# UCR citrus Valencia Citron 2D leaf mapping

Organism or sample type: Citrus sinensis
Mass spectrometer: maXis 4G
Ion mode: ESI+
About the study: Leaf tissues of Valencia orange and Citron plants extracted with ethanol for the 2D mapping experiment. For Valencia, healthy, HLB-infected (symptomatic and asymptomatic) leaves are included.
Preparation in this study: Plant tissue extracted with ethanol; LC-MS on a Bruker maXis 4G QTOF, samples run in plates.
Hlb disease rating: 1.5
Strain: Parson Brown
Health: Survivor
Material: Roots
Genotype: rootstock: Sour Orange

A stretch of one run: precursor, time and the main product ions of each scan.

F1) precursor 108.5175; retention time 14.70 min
[96.0095, 100]
[87.0042, 100]
[98.0129, 75]
[86.0078, 25]
[104.0348, 17]
[97.0310, 15]
[95.0336, 14]
[97.0079, 13]
[105.0132, 13]
[86.0257, 11]

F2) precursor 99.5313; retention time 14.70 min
[97.0087, 100]
[96.0089, 22]
[87.0023, 21]
[88.0033, 19]
[98.0070, 15]
[89.0001, 11]
[90.0043, 4]
[88.0712, 4]
[79.0173, 3]
[97.0466, 3]

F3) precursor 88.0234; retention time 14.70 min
[86.0076, 100]
[77.9989, 59]
[76.9995, 46]

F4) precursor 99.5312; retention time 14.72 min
[97.0097, 100]
[87.0042, 68]
[96.0090, 60]
[98.0058, 24]
[88.0265, 15]
[97.0275, 15]
[88.0039, 11]
[92.9470, 9]
[78.9991, 6]
[82.9953, 5]

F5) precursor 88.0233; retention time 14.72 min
[86.0034, 100]
[86.0250, 72]

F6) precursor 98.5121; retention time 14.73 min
[96.0102, 100]
[87.0042, 97]
[90.9479, 12]
[97.0101, 10]
[87.1053, 8]
[77.9995, 8]
[79.0189, 6]
[88.0103, 5]
[86.0151, 4]
[94.0724, 4]

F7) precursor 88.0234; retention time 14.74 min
[86.0089, 100]
[77.9881, 38]
[86.0379, 36]
[85.9106, 26]
[79.9264, 17]

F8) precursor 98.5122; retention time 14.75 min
[96.0091, 100]
[87.0039, 84]
[77.9989, 8]
[97.0094, 5]
[95.0109, 5]
[86.0057, 5]

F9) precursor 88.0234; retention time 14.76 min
[78.0001, 100]
[86.0078, 77]
[86.0707, 22]
[88.0227, 17]

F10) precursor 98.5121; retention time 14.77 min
[96.0096, 100]
[87.0043, 86]
[86.0066, 7]
[95.0100, 4]
[97.0103, 4]
[77.9983, 4]
[95.9887, 2]
[87.0820, 2]

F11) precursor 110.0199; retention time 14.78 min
[87.0044, 100]
[96.0096, 76]
[99.0135, 18]
[110.0202, 12]
[105.0147, 9]
[98.0135, 8]
[97.0113, 7]
[77.9991, 7]
[108.0189, 5]
[95.0114, 3]

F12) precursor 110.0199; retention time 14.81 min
[87.0045, 100]
[96.0094, 74]
[99.0128, 22]
[110.0197, 9]
[77.9989, 8]
[105.0149, 6]
[86.0073, 4]
[98.0146, 4]
[95.0129, 4]
[97.0103, 3]
